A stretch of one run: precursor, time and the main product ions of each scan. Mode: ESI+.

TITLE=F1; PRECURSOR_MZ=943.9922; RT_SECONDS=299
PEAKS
943.9973|100.0,189.0942|14.3,605.4122|11.7,81.0358|10.3,297.1065|9.5,197.1340|8.6
428.1267|8.2,400.2110|7.7,524.3221|7.7,546.2512|7.7,557.2242|7.1,219.1176|7.0
444.1548|6.4,389.3714|6.0,624.9273|5.8,625.3270|5.8,225.1456|5.6,597.1752|5.6
304.7783|4.7,496.1688|4.7,732.4695|4.7,476.8524|4.4

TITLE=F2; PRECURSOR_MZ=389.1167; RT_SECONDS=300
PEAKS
366.1016|100.0,345.1234|96.1,384.1146|90.7,387.2267|87.5,229.9367|75.8,297.1164|71.9
103.0358|70.3,167.0336|68.0,263.1299|62.5,352.2801|58.6,184.2045|57.1,153.0409|53.2
343.0823|53.2,367.1138|53.2,386.1527|53.2,245.1201|51.6,385.1140|48.4,174.9938|43.8
312.1303|43.8,211.9210|42.2,343.1115|39.9,189.1107|37.5

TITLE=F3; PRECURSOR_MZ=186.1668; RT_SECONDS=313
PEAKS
186.1694|100.0,142.1235|84.5,128.1083|64.8,168.1414|43.1,114.0907|30.3,163.1360|24.8
182.1542|22.8,129.1094|22.1,142.9606|21.0,169.1182|20.7,83.0836|19.7,156.1318|18.6
141.9581|15.2,149.0569|4.5

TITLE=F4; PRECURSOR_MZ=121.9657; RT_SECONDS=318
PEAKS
121.9678|100.0,102.9351|11.4

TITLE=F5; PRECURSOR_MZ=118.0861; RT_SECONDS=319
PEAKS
118.0872|100.0

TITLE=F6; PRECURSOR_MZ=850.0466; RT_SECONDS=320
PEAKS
808.0004|100.0,850.0454|32.3,809.0032|18.9,543.9515|6.6,411.9392|5.9,675.9806|5.7
319.9351|5.4,655.9708|4.5,431.9506|4.2,695.9941|4.0

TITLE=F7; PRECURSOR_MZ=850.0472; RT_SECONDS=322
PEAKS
808.0005|100.0,850.0408|32.2,675.9804|19.2,299.1666|12.3,809.0008|10.2,236.9570|8.6
810.0029|5.5,676.9744|5.4,388.9755|5.2,359.9426|4.7,411.9380|4.4,534.9752|4.4
245.9393|4.3

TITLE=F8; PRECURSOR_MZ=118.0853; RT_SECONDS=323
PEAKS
118.0865|100.0,91.0552|16.5

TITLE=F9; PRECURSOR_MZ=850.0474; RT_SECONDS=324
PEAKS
807.9972|100.0,850.0456|34.2,809.0068|20.1,675.9845|10.0,563.9619|6.3,299.1737|5.6
534.9972|4.8,460.9736|4.7,635.9623|4.7,810.0029|4.2,533.0190|4.2,411.9418|4.1

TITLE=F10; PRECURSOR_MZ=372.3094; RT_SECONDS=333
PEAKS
372.3065|100.0,268.2609|84.4,351.1470|39.6,269.2606|23.7,335.2147|17.8,86.0282|15.2
317.0626|13.5,249.9875|13.1,218.0104|10.8,353.3119|10.8,129.0499|10.4,260.1945|10.4
315.1418|10.4,349.1091|10.2,111.0393|10.0,230.1868|10.0,95.0856|9.6,125.0929|9.6
197.1172|9.6,329.0954|9.6,277.2131|9.1,327.1568|8.9

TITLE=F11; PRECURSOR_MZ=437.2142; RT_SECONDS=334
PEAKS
437.2115|100.0,351.1490|28.7,435.2806|12.2,275.2121|10.8,352.1464|10.8,253.1333|9.3
156.9813|9.2,191.1061|8.7,419.2992|8.3,331.1588|8.0,195.9777|7.6,301.2717|7.3
334.1393|7.1,278.2200|6.6,367.1499|5.8,417.2614|5.7,428.8524|5.7,352.9360|5.4
394.2033|5.1,280.1280|4.8,337.1021|4.7,379.1940|4.7

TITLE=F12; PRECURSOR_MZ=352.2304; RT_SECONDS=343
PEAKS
352.2293|100.0,149.1319|33.1,160.0440|28.6,331.2030|25.7,231.2129|22.8,133.0994|13.5
107.0872|13.4,162.0327|12.9,271.1764|12.2,113.1351|12.0,246.1593|11.7,295.2733|11.7
222.1203|11.5,296.1761|11.5,123.1155|11.3,269.2197|11.3,147.1147|11.0,329.1397|10.8
123.0822|10.6,79.0561|9.9,175.1464|9.9,214.0935|9.6

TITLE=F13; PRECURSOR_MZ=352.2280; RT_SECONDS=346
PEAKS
352.2302|100.0,294.2111|46.8,333.1977|41.0,160.0464|35.6,203.0344|30.6,138.1374|26.3
122.0305|25.2,88.0445|24.8,161.1325|24.8,267.1526|23.4,335.2473|21.9,175.1375|21.2
288.1053|21.2,289.0981|20.5,335.2826|20.1,205.0099|19.4,239.1216|19.4,111.1241|18.0
190.1704|18.0,176.1500|17.6,265.0462|17.6,347.1878|17.6

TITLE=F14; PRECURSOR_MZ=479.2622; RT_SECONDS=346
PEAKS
479.2585|100.0,358.2392|37.3,241.0306|26.1,237.2211|14.0,268.1799|11.2,184.0786|10.6
471.2943|9.4,218.0845|9.1,477.3212|8.5,477.2592|8.2,321.1731|8.1,363.2147|8.0
394.2838|7.3,163.1464|7.0,242.0414|6.9,188.0641|6.4,461.3205|6.1,407.1769|6.0
459.3079|6.0,393.3153|5.9,395.3215|5.9,151.9832|5.7

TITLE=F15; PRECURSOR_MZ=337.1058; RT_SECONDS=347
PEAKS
337.1026|100.0,335.2509|6.6,165.0735|4.7,335.2102|4.7,303.1614|4.2,235.9748|3.9
312.1266|3.8,251.1962|3.6,290.8738|3.6,294.1095|3.6,179.1082|3.5,320.1477|3.5
115.0350|3.4,249.1851|3.4,133.0981|3.1,321.2367|2.6,319.1129|2.5,242.0483|2.0
158.0440|1.3

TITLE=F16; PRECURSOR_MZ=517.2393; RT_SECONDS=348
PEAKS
517.2386|100.0,437.3434|31.9,275.1577|7.6,133.0857|7.1,199.2063|6.9,220.1075|6.1
271.1234|6.1,399.3708|5.6,515.5422|5.3,162.1039|4.9,317.1674|4.9,214.0608|4.6
394.3014|4.6,201.0186|4.5,225.1017|4.5,451.2423|4.5,231.0575|4.4,397.2806|4.4
441.2569|4.4,498.3553|4.3,461.3627|4.1,421.3353|4.0

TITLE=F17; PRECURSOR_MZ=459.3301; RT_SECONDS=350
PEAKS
457.2856|100.0,388.2045|76.3,297.1947|68.1,293.1414|63.9,153.0223|55.7,153.1002|55.7
326.7956|54.7,246.0757|52.6,313.3025|52.6,349.2538|49.5,297.2928|48.5,235.1326|44.3
244.0761|43.3,256.1096|41.2,190.1245|39.2,308.9055|37.1,326.3093|37.1,345.2045|37.1
360.8723|37.1,424.1905|33.0,139.0336|28.9,398.3371|27.8

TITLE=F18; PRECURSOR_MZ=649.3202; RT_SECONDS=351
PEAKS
649.3192|100.0,529.3655|11.5,530.3752|3.4,531.3756|1.4,287.1462|1.2,297.2331|1.2
548.3768|1.1,349.2287|1.1,647.3825|1.1,545.3680|0.9,283.1039|0.8,298.2357|0.7
310.1279|0.7,605.2996|0.7,353.2112|0.6,647.4171|0.6,549.4158|0.6,369.2515|0.6
431.1660|0.6,107.0903|0.6,244.1133|0.6,411.0794|0.6

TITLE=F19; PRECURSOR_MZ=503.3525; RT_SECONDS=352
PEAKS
503.3527|100.0,501.3007|34.0,339.0484|21.8,237.1607|20.7,249.1427|20.2,137.0673|18.8
95.0502|16.2,356.2856|15.9,249.1878|15.6,163.1112|14.1,500.3916|13.3,259.1704|13.0
291.1969|13.0,297.2316|12.7,399.1161|12.7,154.9954|12.5,225.0435|11.9,364.2797|11.9
366.2121|11.7,501.1982|11.4,501.4070|10.9,292.1669|10.6

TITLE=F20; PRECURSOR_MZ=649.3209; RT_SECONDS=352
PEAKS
649.3190|100.0,297.2366|25.4,377.1984|12.3,529.3735|10.6,569.4196|7.2,293.2014|4.7
298.2439|4.3,378.2008|3.9,177.1092|2.5,569.3596|2.4,415.2508|2.4,133.0856|2.3
295.2236|2.3,570.4222|2.1,411.1772|2.1,315.1806|2.0,530.3820|2.0,347.1897|2.0
383.2174|1.7,478.2811|1.6,283.1175|1.6,647.3617|1.6

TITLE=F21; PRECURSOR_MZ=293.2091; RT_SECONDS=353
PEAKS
293.2062|100.0,219.1378|6.8,257.1646|6.8,175.1168|6.2,177.0588|6.0,277.2093|5.5
107.0679|5.1,135.1197|4.6,185.1499|4.6,251.9815|4.4,275.2493|4.2,276.2100|3.9
275.1881|2.6,271.0964|2.5,272.0965|1.9

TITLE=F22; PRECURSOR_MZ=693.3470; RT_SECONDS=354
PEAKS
693.3466|100.0,573.4028|12.1,399.1782|9.6,574.4094|5.4,613.4418|5.1,400.1839|4.4
614.4625|3.4,593.4133|3.0,337.1046|3.0,187.1508|2.3,437.3092|2.3,691.4398|2.1
575.4044|2.0,347.1824|1.9,164.0833|1.8,407.1835|1.8,575.3676|1.8,337.1494|1.7
591.3996|1.5,550.9821|1.5,611.4174|1.5,367.1742|1.5

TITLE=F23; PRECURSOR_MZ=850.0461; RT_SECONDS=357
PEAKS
807.9979|100.0,850.0519|48.6,373.2025|42.2,453.1551|27.4,808.9957|20.1,675.9752|15.0
767.5045|12.2,374.2116|9.3,454.1664|7.1,228.9117|6.3,676.9763|6.2,303.1640|6.1
443.2055|5.6,299.9289|5.4,439.9899|5.2,341.2648|4.9,241.9455|4.9,245.9388|4.7
523.9478|4.7,695.9907|4.7,175.9861|4.4,451.1533|4.3

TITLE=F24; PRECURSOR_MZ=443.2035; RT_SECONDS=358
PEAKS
363.3079|100.0,443.2001|87.5,364.3109|11.9,205.0433|8.2,133.0854|7.7,195.1240|7.5
227.0901|6.9,142.9373|6.7,419.1371|6.7,172.1322|5.8,309.2582|5.8,258.2469|5.4
423.3153|5.4,427.3295|5.2,177.1200|5.0,240.2227|4.9,211.1948|4.6,395.1607|4.6
424.3341|4.6,377.1395|4.4,231.2091|4.2,337.1242|4.2

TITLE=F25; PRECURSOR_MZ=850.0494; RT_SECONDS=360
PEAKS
808.0002|100.0,850.0506|41.1,809.0013|20.8,675.9737|14.2,359.9524|5.6,543.9740|5.1
563.9736|4.8,385.2968|4.3

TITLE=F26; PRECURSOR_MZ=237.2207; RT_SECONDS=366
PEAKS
237.2185|100.0,219.2114|43.2,95.0882|22.6,227.0175|22.6,109.1037|22.0,97.0999|19.8
220.2087|16.4,214.0116|12.4

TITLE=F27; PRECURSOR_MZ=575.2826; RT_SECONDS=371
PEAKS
575.2814|100.0,455.3343|4.7,239.0852|2.4,495.3174|2.3,456.3306|1.6,265.1012|1.0
496.3474|1.0,471.3332|0.9,269.2458|0.8,495.3824|0.8,427.3277|0.6,411.3040|0.5
487.2187|0.5,217.1456|0.5,492.3291|0.5,499.3615|0.5

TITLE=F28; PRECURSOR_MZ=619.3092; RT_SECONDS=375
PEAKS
619.3120|100.0,539.4184|15.5,499.3618|7.4,540.4219|6.4,371.2199|2.7,301.2734|2.4
337.1015|2.1,89.0614|1.8,258.2481|1.8,221.1359|1.8,541.4310|1.8,617.3627|1.7
257.2408|1.6,309.1349|1.6,455.9777|1.4,238.0495|1.4,133.0873|1.4,319.2252|1.3
349.1742|1.3,500.3578|1.3,324.2229|1.2,283.1826|1.2

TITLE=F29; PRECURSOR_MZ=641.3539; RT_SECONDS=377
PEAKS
561.3950|100.0,562.3939|14.3,563.3961|13.3,559.2944|10.1,227.1993|9.8,360.1416|9.2
418.1703|8.8,343.2220|8.4,413.1582|8.3,469.3418|8.2,578.3327|8.2,377.1589|8.1
327.1539|8.0,337.0966|8.0,133.0892|7.9,317.2057|7.6,395.1565|7.5,369.2711|7.2
362.2081|7.1,469.0380|7.1,349.2340|6.3,222.1391|6.2

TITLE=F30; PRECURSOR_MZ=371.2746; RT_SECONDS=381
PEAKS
371.2722|100.0,268.2615|32.6,354.2977|31.1,283.2722|13.9,355.3181|11.1,106.0489|10.9
295.2215|10.9,277.2462|10.2,335.2097|9.7,352.3302|9.7,130.0444|9.1,220.2132|8.8
111.1040|8.5,323.1771|8.2,355.2627|8.2,299.2484|8.0,163.1051|7.6,355.1608|7.6
253.2100|7.4,171.1015|6.7,369.2023|6.7,332.2370|6.2

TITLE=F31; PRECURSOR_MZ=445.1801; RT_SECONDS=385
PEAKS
417.1596|100.0,229.9406|46.9,399.1496|41.4,422.1608|29.6,113.9599|25.6,441.1769|24.6
211.9345|22.6,175.1329|20.3,341.1783|20.3,414.3434|20.1,426.3076|19.3,301.1736|17.8
343.1315|17.5,419.1593|17.5,443.3350|16.3,297.1487|16.0,302.1799|15.5,270.1235|15.0
283.1742|14.5,381.1299|14.3,398.1687|14.3,423.1872|14.3

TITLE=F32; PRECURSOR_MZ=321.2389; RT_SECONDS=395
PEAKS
321.2362|100.0,299.1266|40.6,319.2228|14.6,300.1319|11.7,305.2484|8.7,297.1304|5.9
153.0311|3.9,215.0344|3.9,281.1203|3.6,277.2185|3.1,287.2377|2.9,203.0544|2.7
161.0083|2.5,275.1606|2.5,151.1109|2.4,193.0665|2.4,123.1186|2.2,219.1744|2.2
146.9717|2.0,159.1199|2.0,155.0072|1.9,201.1688|1.9

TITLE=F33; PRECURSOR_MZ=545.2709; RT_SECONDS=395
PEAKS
545.2722|100.0,507.3123|4.8,425.3243|4.2,299.1309|3.7,505.3067|1.9,465.3162|1.8
281.1168|1.7,465.3777|1.7,317.0971|1.4,173.1336|1.4,160.1263|1.3,543.3324|1.3
329.2033|1.2,141.1474|1.2,466.3352|1.1,195.0594|1.1,211.2120|1.1,201.1640|1.0
283.1815|1.0,133.0992|1.0,193.0652|1.0,151.1178|1.0

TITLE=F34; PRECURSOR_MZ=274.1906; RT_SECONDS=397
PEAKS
274.1888|100.0,183.1707|13.3,95.0853|6.2,210.9606|5.4,175.1429|5.0,255.2292|4.9
271.1555|4.9,257.2409|4.8,272.2287|4.2,92.0251|3.6,81.0733|2.1

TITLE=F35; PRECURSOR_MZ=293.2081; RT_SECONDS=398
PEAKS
293.2067|100.0,291.2300|7.8,245.9686|6.4,227.9614|4.9,291.1971|4.9,277.2221|4.7
209.0358|4.3,169.1186|4.2,271.1042|4.1,259.1963|4.0,251.9765|3.9,250.9781|3.8
273.2199|3.8,213.1490|3.6,227.0437|3.6,211.1553|3.5,165.1608|3.4,257.0637|3.1
200.9824|2.9,275.0484|2.5,249.2157|2.4,181.1889|2.1

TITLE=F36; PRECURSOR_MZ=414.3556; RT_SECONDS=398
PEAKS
414.3529|100.0,377.1674|9.8,130.1601|7.0,297.2755|6.9,327.2905|6.8,119.0845|6.4
200.1390|6.3,394.1837|6.2,235.1988|6.0,327.1533|5.4,261.0533|5.1,270.2386|5.1
371.1748|5.1,233.2051|4.9,399.3185|4.8,296.8623|4.5,412.3264|4.5,395.1679|4.3
87.0359|4.2,215.0266|4.1,371.1411|4.1,349.1674|3.9

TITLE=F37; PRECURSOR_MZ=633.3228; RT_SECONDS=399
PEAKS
633.3224|100.0,513.3720|10.5,553.4329|7.8,337.0987|7.3,321.2382|4.6,514.3834|3.7
305.2058|2.5,333.2324|1.9,307.2242|1.6,553.3640|1.6,199.1442|1.5,363.2435|1.5
365.1533|1.4,421.2159|1.4,379.1983|1.3,195.0635|1.2,307.1227|1.2,163.1078|1.2
239.0844|1.2,407.1810|1.1,554.4598|1.1,337.2733|1.1

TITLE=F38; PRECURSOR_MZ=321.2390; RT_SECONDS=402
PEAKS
321.2368|100.0,151.0964|30.7,107.0715|11.6,263.2362|9.6,319.2206|9.6,277.1854|9.4
111.0683|9.2,133.0825|9.1,319.2815|8.6,169.1956|8.5,302.2647|7.7,257.2344|7.6
309.1241|7.6,89.0567|7.1,293.1096|6.9,127.1458|6.3,319.1456|6.0,95.0875|5.9
257.0316|5.9,243.0704|5.5,295.2354|5.0,90.0595|4.9

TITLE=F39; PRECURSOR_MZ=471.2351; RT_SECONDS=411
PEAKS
471.2360|100.0,391.3423|37.2,195.1216|8.7,392.3481|6.7,133.0849|5.3,391.2821|3.3
142.9369|1.8

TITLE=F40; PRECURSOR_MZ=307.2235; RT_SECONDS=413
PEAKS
307.2230|100.0,305.2498|16.6,241.1986|11.4,305.1997|10.7,185.1311|9.7,190.0244|5.5
219.2058|5.4,95.0829|5.3,291.2379|5.3,175.1083|5.2,149.0615|5.1,261.1034|5.1
260.2048|5.0,147.1158|4.9,231.2163|4.9,145.1029|4.7,155.0818|4.5,162.0957|4.5
277.2129|4.5,229.1872|4.4,289.1204|4.4,164.9896|4.3

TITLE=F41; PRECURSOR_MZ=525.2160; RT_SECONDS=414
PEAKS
445.2611|100.0,525.2167|52.7,446.2622|24.0,313.1410|13.0,249.0394|9.6,401.2349|7.8
523.3488|5.8,311.1664|5.4,447.2578|5.3,205.0160|4.9

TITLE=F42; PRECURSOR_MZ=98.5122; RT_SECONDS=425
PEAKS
98.5129|100.0,90.9436|26.7

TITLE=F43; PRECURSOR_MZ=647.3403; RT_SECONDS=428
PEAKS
647.3400|100.0,567.4445|29.7,335.2522|19.0,333.2362|16.1,337.1051|15.4,336.2878|14.7
133.0853|12.0,315.2110|10.5,527.3996|7.7,331.2214|7.3,319.2277|7.2,101.0737|6.9
303.2012|6.7,502.3254|6.1,568.4518|6.1,292.2273|6.1,329.3054|6.1,347.2648|6.1
95.0467|6.0,283.1298|5.9,334.2362|5.8,277.1132|5.7

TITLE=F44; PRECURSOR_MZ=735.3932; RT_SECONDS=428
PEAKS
735.3931|100.0,615.4451|9.3,655.5012|3.4,616.4421|2.8,656.5087|2.4,733.4675|1.4
339.2898|1.3,239.0879|1.2,571.4167|1.0,340.2928|0.9,635.4590|0.9,617.4500|0.8
281.2594|0.8,633.4344|0.8,156.0802|0.7,634.4567|0.7,265.1165|0.7,656.4464|0.6
353.2628|0.6,376.1489|0.6,499.3844|0.6,633.4803|0.6

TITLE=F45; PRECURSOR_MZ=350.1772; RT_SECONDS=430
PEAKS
327.1599|100.0,348.2560|20.1,309.1491|18.0,325.1594|11.9,328.1617|11.5,350.1746|10.0
307.1344|9.5,329.1640|4.3,285.1175|4.3

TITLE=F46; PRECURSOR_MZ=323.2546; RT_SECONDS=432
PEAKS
323.2528|100.0,321.2390|39.4,277.2175|9.0,259.2094|3.8,235.2045|2.6,185.1133|2.5
179.1439|2.4,203.1368|2.4,105.0715|2.4,274.1317|2.4,193.1548|2.3,95.0890|2.3
161.1436|2.3,93.0687|2.2,243.0266|2.2,163.1117|2.1,219.2203|2.1,121.1030|2.0
127.1082|2.0,137.1345|1.9,278.2235|1.9,305.2521|1.6

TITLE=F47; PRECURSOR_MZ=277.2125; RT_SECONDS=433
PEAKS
277.2088|100.0,138.0564|12.4,203.1365|9.6,237.2210|7.9,151.1425|7.1,99.0846|6.9
233.1405|6.9,163.1131|5.7,205.1630|4.4,257.2342|2.4,139.0340|2.0,253.0572|1.9

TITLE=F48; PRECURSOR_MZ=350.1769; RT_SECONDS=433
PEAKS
327.1606|100.0,313.2744|28.2,239.2351|20.0,328.1647|17.7,331.2815|16.3,325.1699|8.1
314.2741|7.4,219.0826|5.3,307.1317|4.1

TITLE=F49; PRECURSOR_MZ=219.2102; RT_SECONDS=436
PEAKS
219.2076|100.0,107.0848|28.3,135.1214|15.1,119.0819|13.2,177.1626|13.0

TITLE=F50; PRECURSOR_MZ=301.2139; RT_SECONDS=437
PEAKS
301.2116|100.0,237.2233|61.3,271.2276|35.5,283.2603|25.7,284.2687|22.4,81.0708|21.0
220.2188|21.0,299.2704|20.3,299.2491|18.7,97.1030|18.6,95.0896|16.8,219.2219|13.5
123.0396|12.4,123.1134|11.7,127.1085|10.9,238.2126|10.2,97.0652|9.5,75.0476|9.3
211.2073|9.3,163.1470|8.4,150.1303|8.2,237.1913|8.2

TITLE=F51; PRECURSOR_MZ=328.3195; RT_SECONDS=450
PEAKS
328.3155|100.0,263.2337|75.5,313.2751|61.9,245.2268|35.0,267.2257|25.7,221.2291|24.7
264.2340|23.2,281.2429|20.9,189.1629|20.4,249.2238|20.2,203.0223|19.1,181.1735|18.9
205.1862|18.1,137.1307|16.6,163.1495|15.9,169.1207|15.9,245.2529|15.6,97.1022|15.1
109.0909|14.9,293.2154|14.9,164.1511|14.4,199.1710|14.1

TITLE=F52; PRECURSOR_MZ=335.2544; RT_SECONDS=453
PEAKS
335.2527|100.0,95.0852|6.4,333.2390|6.0,151.0955|5.6,119.0838|4.5,153.1320|4.5
287.2436|3.9,161.1017|3.6,205.1929|3.5,87.0473|3.4,292.2441|3.1,124.1206|2.9
143.0887|2.9,288.2369|2.9,149.0279|2.7,199.1417|2.7,223.1651|2.6,245.2281|2.6
237.8713|2.6,149.0599|2.5,229.1004|2.5,290.7789|2.5

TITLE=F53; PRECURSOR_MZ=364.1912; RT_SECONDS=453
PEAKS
341.1752|100.0,342.1770|22.3,321.1481|14.3,339.1656|11.7,362.2735|11.7,323.1619|10.8
364.1866|8.8,325.1644|8.4,343.1768|8.4,362.1939|7.8,217.0338|7.3,233.0995|5.8
327.2800|5.6,323.2149|5.4,193.0636|4.8,254.2573|4.8,151.0155|4.8,265.0827|4.7
345.3076|4.7,362.1352|4.5,329.2912|4.3,319.2359|4.0

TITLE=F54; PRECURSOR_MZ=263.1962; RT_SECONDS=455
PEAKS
263.1973|100.0,245.2234|11.4,139.0964|7.6,217.0468|7.0,163.1421|6.6

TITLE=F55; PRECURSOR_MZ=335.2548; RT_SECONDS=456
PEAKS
335.2539|100.0,333.2396|4.0,237.2033|2.6,289.2544|2.4,333.2015|2.2,333.2745|2.1
109.0991|1.8,193.1594|1.7,175.1043|1.7,137.0941|1.6,305.2480|1.6,189.1263|1.5
170.0076|1.4,313.1323|1.3,327.1996|1.3,275.0135|1.2,291.2340|1.2,294.0474|1.2
127.1136|1.0,288.2435|0.8,276.2227|0.7,181.0041|0.5

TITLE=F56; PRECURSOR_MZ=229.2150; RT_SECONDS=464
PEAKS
229.2116|100.0,111.0792|10.9,166.1618|8.5,153.1302|8.3,158.0903|8.0,178.9557|7.6
117.0912|7.2,157.0847|7.1,189.1136|5.4

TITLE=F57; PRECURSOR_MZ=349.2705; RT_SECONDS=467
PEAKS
349.2697|100.0,347.2889|12.1,306.2417|11.2,347.2574|8.3,305.2443|7.6,307.2457|6.3
315.2655|4.2,137.0901|4.2,149.0235|4.1,289.1463|4.0,329.2185|4.0,300.0533|3.8
273.2633|3.6,274.2586|3.2,317.2741|3.0,219.2121|2.9,294.2455|2.9,195.1659|2.8
221.1525|2.8,263.2540|2.6,316.2771|2.6,223.0489|2.5

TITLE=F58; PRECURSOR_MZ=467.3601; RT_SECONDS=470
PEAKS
407.3260|100.0,465.3146|40.6,467.3565|38.9,408.3263|22.9,391.3398|11.1,427.3264|7.6
166.0630|5.9,244.1512|5.6,410.3400|4.9,125.0581|4.7,167.0716|4.7,409.3370|4.7
285.2235|4.6,387.1829|4.6,273.2655|4.5,435.3697|4.5,369.3588|4.5,139.0543|4.4
189.0084|4.4,384.1924|4.4,465.4148|4.4,165.0530|4.1

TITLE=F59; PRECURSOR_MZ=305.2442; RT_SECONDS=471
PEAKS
305.2398|100.0,95.0876|17.4,269.1640|13.7,209.1179|12.7,303.2236|12.7,265.2623|12.3
259.2408|9.1,249.1034|8.3,302.1209|7.1,237.1803|6.4

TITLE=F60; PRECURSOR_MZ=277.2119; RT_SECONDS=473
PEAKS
277.2119|100.0,275.1661|7.6

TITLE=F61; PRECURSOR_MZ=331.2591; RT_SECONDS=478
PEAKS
331.2562|100.0,92.0593|13.7,81.0684|13.4,111.1201|12.1,299.2697|11.9,173.9786|10.9
198.0833|10.9,248.2085|10.6,175.1100|9.8,101.0625|9.4,264.9742|8.6,270.2761|8.4
112.0746|8.1,219.2086|7.9,290.1114|7.8,149.0577|6.8,119.0812|6.6,269.2229|6.5
165.1060|6.3,250.2134|6.0,306.9146|5.5,329.1910|5.0

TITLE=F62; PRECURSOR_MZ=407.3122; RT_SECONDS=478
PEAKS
407.3129|100.0,365.1977|34.6,364.2010|19.0,165.0967|12.2,241.2511|11.2,263.2326|9.4
166.0409|9.2,171.1019|9.0,157.1214|8.8,163.1448|8.3,194.0934|8.3,115.0749|8.0
125.0584|7.9,294.2332|7.4,367.1802|7.4,405.3161|7.4,234.0648|7.1,308.0340|7.1
361.1986|7.0,362.1970|7.0,223.2021|6.8,278.1027|6.8

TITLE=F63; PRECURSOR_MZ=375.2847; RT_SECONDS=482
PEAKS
375.2825|100.0,373.2731|14.1,101.0624|7.0,242.0441|5.9,263.2479|5.9,300.3013|5.8
117.0684|5.4,283.2448|4.7,342.3097|4.5,281.2173|4.4,334.0283|3.9,359.3221|3.8
313.2322|2.5,300.3552|1.3

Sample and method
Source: Homo sapiens
Instrument: maXis
Preparation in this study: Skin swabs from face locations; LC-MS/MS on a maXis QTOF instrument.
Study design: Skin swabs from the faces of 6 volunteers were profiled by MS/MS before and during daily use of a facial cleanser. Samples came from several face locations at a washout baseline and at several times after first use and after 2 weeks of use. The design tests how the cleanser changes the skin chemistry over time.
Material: facial skin swab
Time: day 14, 88 hours after use
Treatment: Colgate facial cleanser
Dataset: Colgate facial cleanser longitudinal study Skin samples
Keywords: Facial cleanser, skin, temporal
